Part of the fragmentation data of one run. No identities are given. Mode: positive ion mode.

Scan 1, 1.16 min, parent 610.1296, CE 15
50-100%: [221.0648 / 266.9749 / 281.0273 / 355.0372 / 355.0434 / 356.0399]
15-50%: [147.0530 / 266.9797 / 267.9776 / 357.0360 / 358.0297 / 400.9453 / 610.1251 / 610.1352]
4-15%: [222.0620 / 268.9716 / 269.9713 / 282.0258 / 300.0884 / 400.9563 / 570.9902 / 603.0172]

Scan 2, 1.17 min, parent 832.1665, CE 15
50-100%: [281.0285 / 355.0370]
15-50%: [73.0401 / 207.0135 / 221.0641 / 266.9738 / 281.0209 / 356.0405 / 357.0349]
4-15%: [147.0548 / 282.0255 / 283.0188 / 326.9354 / 341.9886 / 400.9479 / 429.0494 / 430.0561 / 503.0601 / 505.0552 / 546.2680 / 832.1647 / 832.1788]

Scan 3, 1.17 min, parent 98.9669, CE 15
50-100%: [64.2748]

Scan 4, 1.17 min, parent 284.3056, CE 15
50-100%: [284.3071]
4-15%: [93.0492 / 107.0523 / 116.9214 / 119.0743 / 121.0643 / 136.0755 / 157.0627 / 161.8342 / 174.0579 / 180.0850 / 184.0204 / 186.9548 / 188.1029 / 190.1467 / 196.0134 / 201.0997 / 223.9167 / 240.9206 / 257.1127 / 268.1119 / 268.9771]

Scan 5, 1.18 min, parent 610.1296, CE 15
50-100%: [266.9745 / 355.0382]
15-50%: [221.0639 / 267.9754 / 281.0289 / 282.0254 / 326.9358 / 356.0361 / 610.1335]
4-15%: [73.0396 / 147.0525 / 221.0771 / 223.0607 / 248.9687 / 268.9698 / 281.0201 / 355.8537 / 356.0457 / 357.0300 / 357.0420 / 400.9523 / 402.9468]

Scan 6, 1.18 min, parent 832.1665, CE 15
50-100%: [281.0262 / 355.0381]
15-50%: [221.0650 / 266.9753 / 340.9868 / 357.0328 / 832.1738]
4-15%: [73.0410 / 147.0553 / 149.0500 / 207.0098 / 208.0203 / 264.9937 / 282.0172 / 282.0273 / 283.0232 / 288.7405 / 341.9888 / 356.0444 / 414.9990 / 429.0426 / 832.1542]

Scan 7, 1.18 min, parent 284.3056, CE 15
50-100%: [284.3055]
4-15%: [116.9225 / 117.0320 / 119.0728 / 119.9839 / 130.0530 / 134.0867 / 139.1115 / 160.0865 / 161.0923 / 173.1178 / 179.0482 / 185.0815 / 186.9596 / 198.9536 / 211.1842 / 214.1231 / 244.1469 / 266.9985 / 267.9748 / 276.2744]
0-4%: [105.0590]

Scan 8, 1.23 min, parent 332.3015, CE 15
50-100%: [240.2472 / 332.3021]
15-50%: [91.0465]
4-15%: [241.2505]

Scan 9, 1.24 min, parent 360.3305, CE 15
50-100%: [360.3295]
15-50%: [268.2771]
4-15%: [91.0470 / 269.2815]

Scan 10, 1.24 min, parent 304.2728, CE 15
50-100%: [212.2191 / 304.2736]
15-50%: [91.0468]
4-15%: [213.2223]
0-4%: [80.0448 / 136.0709 / 139.8206 / 267.9970]

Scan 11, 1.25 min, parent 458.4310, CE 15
50-100%: [458.4305]
15-50%: [366.3772 / 367.3802]
4-15%: [91.0479 / 198.2032 / 212.2165]
0-4%: [134.8686 / 135.0719 / 145.0918 / 198.1994 / 203.7879 / 212.2100 / 213.2214 / 215.0851 / 236.0454 / 238.8896 / 342.8706 / 354.2277 / 367.4478 / 380.1403 / 430.1476 / 455.7806]

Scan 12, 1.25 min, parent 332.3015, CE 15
50-100%: [332.3015]
15-50%: [91.0464 / 240.2473]
4-15%: [241.2501]

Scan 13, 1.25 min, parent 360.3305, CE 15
50-100%: [360.3298]
15-50%: [91.0464 / 268.2758]
4-15%: [269.2787]
0-4%: [65.0318 / 270.2830]

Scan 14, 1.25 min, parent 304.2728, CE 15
50-100%: [91.0468 / 212.2198 / 304.2739]
4-15%: [58.0603 / 213.2225]

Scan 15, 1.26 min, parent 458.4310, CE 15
50-100%: [366.3787 / 458.4316]
15-50%: [212.2173 / 367.3735 / 367.3834]
0-4%: [91.0440 / 112.8893 / 198.2037 / 214.0362 / 330.7733 / 368.0414 / 377.0827 / 398.3069 / 426.0141 / 441.1126]

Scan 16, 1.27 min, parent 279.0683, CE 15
50-100%: [201.0293]
15-50%: [279.0707]
4-15%: [85.1024 / 128.0517 / 141.0581 / 156.0374 / 168.0731 / 173.0363 / 174.0395 / 178.9863 / 183.1334 / 184.0633 / 194.0275 / 200.1609 / 201.0590 / 202.0647 / 219.0352 / 226.0120 / 239.9651 / 243.7261 / 261.9695 / 272.0686]

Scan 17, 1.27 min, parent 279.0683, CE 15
50-100%: [201.0276]
15-50%: [173.0379]
4-15%: [94.9959 / 109.0652 / 115.0550 / 122.0870 / 133.0102 / 139.1006 / 149.0220 / 153.0558 / 164.1669 / 171.0249 / 173.0803 / 174.0363 / 179.9531 / 184.0261 / 186.8205 / 188.0264 / 192.0647 / 202.0309 / 234.0766 / 266.1708]

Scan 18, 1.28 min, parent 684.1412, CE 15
50-100%: [340.9879 / 429.0498]
15-50%: [207.0136 / 221.0647 / 266.9748 / 281.0266 / 324.9532 / 341.9875 / 355.0387 / 356.0415 / 430.0521 / 684.1400]
4-15%: [73.0411 / 147.0542 / 223.0618 / 267.9765 / 282.0251 / 342.9793 / 342.9885 / 400.9467 / 432.0509 / 489.0132]

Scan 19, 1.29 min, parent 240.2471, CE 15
50-100%: [240.2453]
15-50%: [124.0658 / 140.1322 / 158.9666 / 197.0763]
4-15%: [140.0957 / 140.9527 / 148.9062 / 156.0578 / 161.8146 / 163.1111 / 182.9182 / 187.8231]

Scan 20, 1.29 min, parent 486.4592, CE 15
50-100%: [394.4034 / 486.4593]
15-50%: [240.2475 / 395.4092]
4-15%: [84.0816 / 207.0642 / 365.1150]
0-4%: [91.0458 / 97.0968 / 221.0458 / 241.2490 / 330.2796 / 443.0565 / 458.0577 / 473.5326]

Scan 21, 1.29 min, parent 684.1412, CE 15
50-100%: [340.9886 / 341.9867 / 355.0384]
15-50%: [73.0410 / 147.0535 / 207.0126 / 221.0650 / 266.9713 / 266.9777 / 281.0252 / 342.9853 / 429.0508 / 430.0546 / 684.1407]
4-15%: [222.0643 / 324.9545 / 356.0345 / 357.0360 / 400.9450 / 402.9446 / 431.0510 / 592.3011]

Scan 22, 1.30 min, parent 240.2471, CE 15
50-100%: [240.2466]
15-50%: [117.0449]
4-15%: [140.9509 / 142.0630 / 145.0695 / 153.0466 / 180.0848 / 183.0743 / 202.8063 / 221.1442 / 227.1187 / 230.1225]

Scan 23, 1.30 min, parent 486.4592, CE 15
50-100%: [394.4054 / 486.4600]
4-15%: [58.0590 / 212.2175 / 213.2153 / 240.2444 / 241.2532 / 331.2916 / 366.3829 / 385.7079 / 395.4070]
0-4%: [91.0343 / 182.0897 / 240.2562 / 255.0332 / 261.7678 / 344.9944 / 400.9482 / 427.8837 / 439.1626]

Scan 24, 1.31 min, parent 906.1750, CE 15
50-100%: [221.0642 / 281.0252 / 340.9876 / 355.0390 / 429.0505]
15-50%: [207.0119 / 266.9744 / 282.0272 / 341.9848 / 342.9848 / 356.0384 / 357.0359 / 430.0471 / 766.2128 / 906.1848]
4-15%: [147.0539 / 342.9763 / 355.8915 / 430.0590 / 525.8880 / 703.6662 / 902.1320]

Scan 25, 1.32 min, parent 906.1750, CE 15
50-100%: [221.0663 / 281.0272 / 340.9908 / 355.0385 / 430.0498]
15-50%: [73.0413 / 147.0532 / 207.0152 / 266.9749 / 270.9226 / 282.0259 / 340.9830 / 341.9865 / 357.0360 / 429.0439 / 429.0536 / 906.1632 / 906.1807]
4-15%: [149.0338 / 269.0919 / 356.0410 / 400.9478]

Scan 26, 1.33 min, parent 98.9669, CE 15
50-100%: [82.0968 / 95.1278 / 96.1216]
15-50%: [64.0298]

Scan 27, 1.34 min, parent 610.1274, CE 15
50-100%: [266.9759 / 355.0387]
15-50%: [147.0529 / 221.0644 / 222.0676 / 268.9720 / 281.0251 / 282.0284 / 356.0404 / 357.0353 / 400.9445 / 610.1307]
4-15%: [73.0404 / 149.0323 / 201.2055 / 207.0116 / 250.9454 / 267.9762 / 326.9370 / 327.9372 / 344.7348 / 403.9444]

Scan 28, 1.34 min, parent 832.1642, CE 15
50-100%: [281.0266 / 355.0382]
15-50%: [221.0639 / 266.9785 / 282.0248 / 340.9857 / 356.0397 / 832.1680]
4-15%: [73.0409 / 147.0529 / 207.0135 / 222.0635 / 266.9702 / 267.9768 / 283.0284 / 326.9344 / 340.9948 / 341.9888 / 357.0380 / 369.4225 / 400.9515 / 415.0040]

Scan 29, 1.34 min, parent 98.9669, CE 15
50-100%: [69.2313 / 86.4757]

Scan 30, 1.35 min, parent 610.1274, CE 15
50-100%: [266.9743 / 355.0386]
15-50%: [147.0535 / 221.0670 / 281.0268 / 356.0394]
4-15%: [73.0412 / 148.0515 / 250.9397 / 267.9776 / 283.0208 / 326.9415 / 327.3366 / 327.9320 / 327.9474 / 357.0371 / 400.9459 / 415.0028 / 416.0024 / 543.1542 / 610.1329]

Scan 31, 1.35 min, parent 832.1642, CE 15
50-100%: [281.0266 / 355.0374 / 832.1672]
15-50%: [147.0525 / 207.0143 / 221.0653 / 222.0643 / 266.9710 / 266.9768 / 340.9839 / 340.9914 / 356.0386 / 357.0395]
4-15%: [282.0244 / 283.0207 / 283.0271 / 284.0212 / 326.9383 / 357.0284 / 400.9473 / 429.0507 / 503.0609]

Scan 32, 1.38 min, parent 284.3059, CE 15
50-100%: [284.3071]
4-15%: [95.0750 / 97.0537 / 119.0492 / 119.1061 / 148.0623 / 148.0723 / 150.1030 / 165.0287 / 186.9552 / 187.0952 / 226.1297 / 227.1083 / 228.0649 / 250.9486 / 257.1491]

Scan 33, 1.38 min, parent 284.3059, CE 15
50-100%: [284.3060]
4-15%: [97.0696 / 106.0756 / 110.0489 / 116.9196 / 117.9704 / 133.0646 / 149.0837 / 154.0600 / 157.0756 / 185.1893 / 198.0940 / 198.1123 / 204.9664 / 212.1812 / 241.0461 / 243.0442 / 251.0489 / 251.0841 / 266.1026 / 269.9565 / 275.9505]

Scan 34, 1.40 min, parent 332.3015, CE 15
50-100%: [332.3014]
15-50%: [91.0468 / 240.2472]
4-15%: [241.2510]
0-4%: [92.0500]

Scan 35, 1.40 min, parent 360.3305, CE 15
50-100%: [360.3305]
15-50%: [91.0465 / 268.2758]
4-15%: [269.2798]
0-4%: [65.0342 / 92.0489 / 230.0695 / 282.0920]

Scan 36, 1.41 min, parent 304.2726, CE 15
50-100%: [212.2193 / 304.2737]
15-50%: [91.0466]
4-15%: [92.0487 / 213.2230]
0-4%: [170.0671 / 213.2174 / 214.2202 / 264.9975 / 266.9772]

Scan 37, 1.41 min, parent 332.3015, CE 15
50-100%: [332.3013]
15-50%: [91.0466 / 240.2477]
4-15%: [241.2504]

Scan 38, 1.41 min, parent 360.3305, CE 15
50-100%: [360.3304]
15-50%: [268.2758]
4-15%: [91.0467 / 269.2773]
0-4%: [112.8864 / 116.9234 / 147.0775 / 158.0778 / 173.0459 / 186.0684 / 212.0854 / 272.0902 / 296.1359]

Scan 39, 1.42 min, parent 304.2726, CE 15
50-100%: [304.2726]
15-50%: [91.0470 / 212.2169 / 212.2210]
4-15%: [213.2214]
0-4%: [58.0591 / 267.8127]

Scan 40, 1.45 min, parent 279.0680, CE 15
50-100%: [201.0281 / 279.0716]
15-50%: [162.9148 / 164.0472 / 169.8197 / 173.0322 / 173.0396 / 202.0287 / 217.9061 / 229.9665 / 265.8295]
4-15%: [128.0500 / 141.0554 / 154.0643 / 155.0697 / 183.0180 / 192.9311 / 212.0091 / 248.2451 / 257.1457 / 262.3160 / 266.2492]

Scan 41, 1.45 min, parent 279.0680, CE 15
50-100%: [201.0283 / 279.0670]
15-50%: [129.0604]
4-15%: [69.0260 / 94.9959 / 110.0535 / 122.0466 / 122.9894 / 128.0480 / 155.8954 / 157.0737 / 171.0221 / 183.0210 / 202.0276 / 202.0364 / 203.0384 / 206.1731 / 208.1654 / 239.9136 / 246.0853 / 251.7178 / 252.1301]

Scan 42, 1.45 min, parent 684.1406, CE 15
50-100%: [221.0658 / 340.9867 / 429.0471]
15-50%: [73.0406 / 147.0538 / 207.0116 / 208.0135 / 281.0259 / 341.9879 / 355.0329 / 355.0428 / 356.0385 / 431.0497 / 684.1454]
4-15%: [207.0170 / 266.9696 / 267.9742 / 267.9816 / 283.0258 / 324.9576 / 342.9854 / 400.9520]

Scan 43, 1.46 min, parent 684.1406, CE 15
50-100%: [340.9865 / 429.0498]
15-50%: [73.0415 / 221.0644 / 221.0703 / 266.9767 / 281.0244 / 341.9875 / 342.9864 / 355.0393 / 430.0564 / 431.0509]
4-15%: [147.0524 / 207.0118 / 266.9706 / 341.9959 / 355.0314 / 356.0387 / 357.0372 / 400.9480 / 430.0462 / 684.1354]

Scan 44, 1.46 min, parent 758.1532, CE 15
50-100%: [281.0256]
15-50%: [147.0530 / 221.0654 / 282.0276 / 283.0252 / 340.9872 / 355.0377 / 429.0500 / 503.0586]
4-15%: [73.0398 / 207.0130 / 324.9543 / 326.9352 / 341.9847 / 342.9844 / 357.0344 / 414.9989 / 430.0480 / 431.0465 / 503.0674 / 758.1426 / 758.1578]

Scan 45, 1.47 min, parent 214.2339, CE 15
50-100%: [214.2323]
15-50%: [113.8826 / 174.0868 / 175.0559 / 211.0460]
4-15%: [61.0367 / 71.0664 / 71.9435 / 83.0047 / 88.9904 / 90.9722 / 112.8846 / 129.1647 / 132.8575 / 142.9507 / 160.0737 / 165.1014 / 184.0779 / 187.0683 / 196.0566 / 202.2402 / 204.2581]

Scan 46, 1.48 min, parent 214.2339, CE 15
50-100%: [71.0797 / 146.0812 / 214.2373]
15-50%: [172.8088]

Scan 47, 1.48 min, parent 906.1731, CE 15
50-100%: [207.0136 / 221.0667 / 266.9754 / 281.0254 / 340.9872 / 355.0389 / 906.1759]
15-50%: [340.9799 / 341.9887 / 356.0340 / 400.9460 / 415.9984 / 429.0435 / 429.0547 / 430.0537 / 431.0437]
4-15%: [147.0552 / 341.9781 / 342.9871 / 401.9554 / 430.0439 / 555.6023]

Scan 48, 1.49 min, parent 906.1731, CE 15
50-100%: [221.0646 / 281.0262 / 355.0374 / 429.0493 / 430.0502 / 906.1737]
15-50%: [73.0395 / 147.0522 / 207.0140 / 266.9757 / 282.0238 / 340.9819 / 340.9904 / 356.0394 / 357.0379 / 400.9463 / 429.0372 / 431.0445 / 503.0619]
4-15%: [214.2330 / 222.0641 / 341.9955]

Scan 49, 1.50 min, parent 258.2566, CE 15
50-100%: [52.0228 / 52.9632 / 146.1475 / 165.0573 / 240.2480 / 254.3017 / 258.2543]
15-50%: [72.9541 / 91.9617 / 111.9932 / 113.9551 / 114.0744 / 119.0739 / 123.0080 / 161.1419 / 187.0365 / 188.2228 / 214.0857 / 216.1565 / 232.1681 / 241.2810 / 243.1749]

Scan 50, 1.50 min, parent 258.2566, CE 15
50-100%: [92.0395 / 149.0600 / 229.1475 / 258.2587]
15-50%: [105.0963 / 128.1342 / 134.9292 / 140.9574 / 159.0688 / 172.0670 / 200.9153 / 216.1051 / 217.0698 / 219.1449 / 241.2564]

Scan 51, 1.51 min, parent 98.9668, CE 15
50-100%: [58.9361 / 73.0665 / 74.1001 / 87.8991 / 90.9694 / 91.9342]
15-50%: [56.0643 / 56.0791 / 57.9475 / 59.9025 / 64.0729 / 67.9449 / 73.0149 / 78.8701 / 78.9516 / 81.8934 / 85.9142 / 89.0846 / 89.9801 / 94.0416]

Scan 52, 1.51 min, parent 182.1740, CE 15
50-100%: [104.1337]
15-50%: [98.9673 / 182.1761]
4-15%: [51.9926 / 73.9692 / 99.9713 / 100.1036 / 100.9479 / 101.1043 / 142.8892 / 154.0716 / 163.9301 / 168.1234 / 174.2233 / 182.1705]

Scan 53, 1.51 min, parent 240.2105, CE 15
50-100%: [158.9667 / 240.2098]
15-50%: [75.0322 / 77.0304 / 98.0882 / 99.0502 / 105.0606 / 140.1267 / 155.0198 / 158.0819 / 186.0171 / 187.0469 / 201.0979 / 202.1100 / 209.0694 / 211.0841]
4-15%: [121.0523 / 140.1335 / 162.9692 / 168.0648 / 180.7953 / 196.0579]

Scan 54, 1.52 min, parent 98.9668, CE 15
50-100%: [52.3415 / 54.9497 / 67.7148 / 74.5223]

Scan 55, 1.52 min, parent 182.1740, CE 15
50-100%: [100.1068 / 137.0975 / 167.1419]
15-50%: [80.0483 / 96.0723 / 98.9648 / 111.1003 / 117.0676 / 124.0159 / 154.0736 / 165.0868 / 168.0327]

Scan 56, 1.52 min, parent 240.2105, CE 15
50-100%: [240.2080]
15-50%: [107.0778 / 133.0642 / 135.0545 / 135.0681 / 140.1309 / 140.9522 / 181.1587 / 210.1136 / 224.9547]
4-15%: [95.0777 / 98.9675 / 99.9188 / 106.0575 / 123.0795 / 136.0768 / 143.0497 / 178.0379 / 180.1642 / 199.0821 / 221.1462 / 226.1008]

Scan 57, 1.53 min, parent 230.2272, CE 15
50-100%: [56.9744 / 64.0426 / 80.0486 / 97.0544 / 110.0861 / 123.1364 / 132.1658 / 134.0107 / 144.9703 / 174.9872 / 190.0817 / 230.2273]
15-50%: [85.9818 / 109.8469 / 114.1052 / 121.0548 / 163.0565 / 171.1024 / 179.9110 / 189.0994 / 205.2546 / 209.0646]

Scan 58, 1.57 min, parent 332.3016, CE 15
50-100%: [91.0460 / 240.2472 / 332.3024]
15-50%: [50.8969 / 65.9329 / 91.0497 / 91.0870 / 129.9036 / 166.1967 / 177.8944 / 182.8590 / 183.0205 / 196.8131 / 200.9449 / 208.7883 / 212.7524 / 234.1136 / 258.8714 / 299.8338]
4-15%: [63.0056 / 172.1015 / 305.2548]

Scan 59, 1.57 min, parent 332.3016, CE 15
50-100%: [240.2490 / 332.2980 / 332.3047]
15-50%: [132.0672 / 176.0546 / 191.1512 / 241.2517]
4-15%: [58.0618 / 91.0132 / 97.8975 / 130.1503 / 145.0891 / 170.0574 / 183.0174 / 184.0247 / 185.0341 / 190.0836 / 206.0913 / 206.8332 / 262.0650 / 273.1403 / 323.1994]

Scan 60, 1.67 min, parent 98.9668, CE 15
50-100%: [61.0384 / 73.0951 / 83.0624 / 94.0561]
15-50%: [69.9327]

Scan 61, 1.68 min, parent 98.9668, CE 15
50-100%: [68.3265 / 81.9238]
15-50%: [52.2374]

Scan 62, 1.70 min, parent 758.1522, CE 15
50-100%: [281.0261]
15-50%: [147.0554 / 148.0560 / 207.0132 / 221.0680 / 222.0635 / 266.9753 / 282.0258 / 326.9365 / 340.9874 / 341.9901 / 415.0017 / 503.0627 / 504.0626 / 758.1566]
4-15%: [221.0618 / 283.0322 / 324.9639 / 355.0347 / 429.0498 / 643.9158 / 698.0173]

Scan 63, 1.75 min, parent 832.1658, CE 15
50-100%: [281.0247 / 355.0376]
15-50%: [207.0141 / 221.0643 / 222.0693 / 266.9708 / 282.0220 / 340.9867 / 357.0337 / 832.1730]
4-15%: [183.1831 / 198.7811 / 266.9794 / 307.1749 / 324.0275 / 326.9343 / 342.9792 / 356.0356 / 416.9948 / 489.0152 / 503.0628 / 808.2397]

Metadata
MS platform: Waters SYNAPT G2-S
